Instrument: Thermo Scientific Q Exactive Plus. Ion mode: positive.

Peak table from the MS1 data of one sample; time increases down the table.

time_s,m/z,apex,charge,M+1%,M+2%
796,298.3104,1.0e6,1,20,-
796,310.2375,8.2e5,-,-,-
796,512.3034,6.0e5,1,26,-
796,470.3321,5.1e5,2,45,-
797,584.3627,4.7e5,1,29,-
797,556.4039,7.3e5,1,23,-
798,732.5458,2.6e6,1,41,9
798,196.1515,1.3e6,-,-,-
798,476.2744,7.4e5,-,-,-
799,644.4573,3.4e6,1,35,13
799,556.3689,2.0e6,1,31,5
799,512.3786,1.4e6,1,28,-
799,624.4421,5.1e5,2,62,-
799,627.4310,4.7e5,1,33,-
799,715.5196,4.7e5,1,44,-
800,111.0201,3.1e6,-,-,-
800,112.0178,1.3e6,-,-,-
800,448.3054,7.8e5,-,-,-
800,518.3211,7.3e5,-,-,-
800,357.2786,6.9e5,-,-,-
800,580.4156,6.0e5,2,67,-
800,602.4288,6.0e5,2,63,-
800,334.2739,6.0e5,-,-,-
800,184.9854,5.0e5,-,-,-
801,468.3527,2.1e6,1,26,-
801,410.3109,7.6e5,-,-,-
801,366.2848,6.6e5,-,-,-
801,322.2587,5.9e5,-,-,-
801,498.2821,4.6e5,-,-,-
801,424.3264,2.8e6,1,20,-
801,643.1415,2.1e6,1,36,-
801,621.1594,1.9e6,1,36,-
801,558.4024,6.8e5,2,65,-
801,429.2819,5.6e5,-,-,-
802,380.3004,2.0e6,1,20,-
802,454.3886,6.9e5,-,-,-
802,385.2558,6.3e5,-,-,-
802,363.2738,5.8e5,-,-,-
802,687.1679,5.3e5,-,-,-
802,336.2742,5.1e5,-,-,-
803,536.3889,8.2e5,2,61,-
804,514.3758,9.8e5,2,60,-
804,358.3677,7.7e5,1,23,-
804,297.2423,7.4e5,-,-,-
804,493.3519,5.4e5,-,-,-
805,431.3112,3.9e6,1,25,4
805,413.3734,1.3e6,1,28,-
805,471.3394,8.8e5,2,51,-
805,207.1905,8.4e5,-,-,-
805,453.2930,5.6e5,-,-,-
805,449.3265,2.2e6,2,51,-
805,492.3627,1.0e6,2,55,-
805,311.1638,9.1e5,1,23,-
806,570.3841,2.2e6,1,29,5
806,658.4725,1.5e6,1,32,-
807,427.3135,3.0e6,2,42,-
807,599.1149,1.2e6,1,31,-
807,470.3497,9.2e5,2,57,-
807,336.5432,7.7e5,2,32,-
807,730.5296,6.9e5,1,40,-
807,357.0565,6.7e5,-,-,-
807,642.4412,6.5e5,1,34,-
807,284.3309,4.5e5,1,19,-
808,792.5660,1.7e6,1,46,-
808,405.3003,1.0e6,-,-,-
808,448.3367,6.7e5,2,44,-
808,396.7873,5.8e5,-,-,-
808,565.3916,5.4e5,2,65,-
809,450.2034,4.0e6,1,27,30
809,748.5401,3.8e6,1,41,12
809,322.2584,3.4e6,-,-,-
809,433.1770,2.5e6,1,28,31
809,235.1691,2.2e6,-,-,-
809,204.1381,7.2e5,-,-,-
809,543.3771,4.7e5,2,65,-
809,327.2138,2.1e6,-,-,-
809,249.1847,1.8e6,-,-,-
809,428.3729,1.6e6,1,29,-
809,521.3650,6.5e5,2,46,-
809,630.4416,6.0e5,-,-,-
809,287.2214,5.5e5,-,-,-
810,371.2400,2.6e6,1,18,-
810,542.3887,1.7e6,-,-,-
810,438.2972,1.5e6,1,24,-
810,415.2660,1.2e6,-,-,-
810,586.4152,1.1e6,-,-,-
810,414.2269,8.5e5,-,-,-
810,349.2581,6.8e5,-,-,-
810,642.4047,4.8e5,1,49,-
810,544.3826,4.5e5,-,-,-
810,687.4877,4.5e5,-,-,-
811,454.3367,3.4e6,1,21,-
811,498.3627,2.6e6,1,21,-
811,665.4437,1.2e6,-,-,-
811,643.4619,9.2e5,1,37,-
811,614.4462,6.1e5,-,-,-
811,459.2923,5.4e5,-,-,-
811,804.5657,5.0e5,1,45,-
811,454.3882,4.5e5,-,-,-
812,621.4173,2.4e6,1,33,-
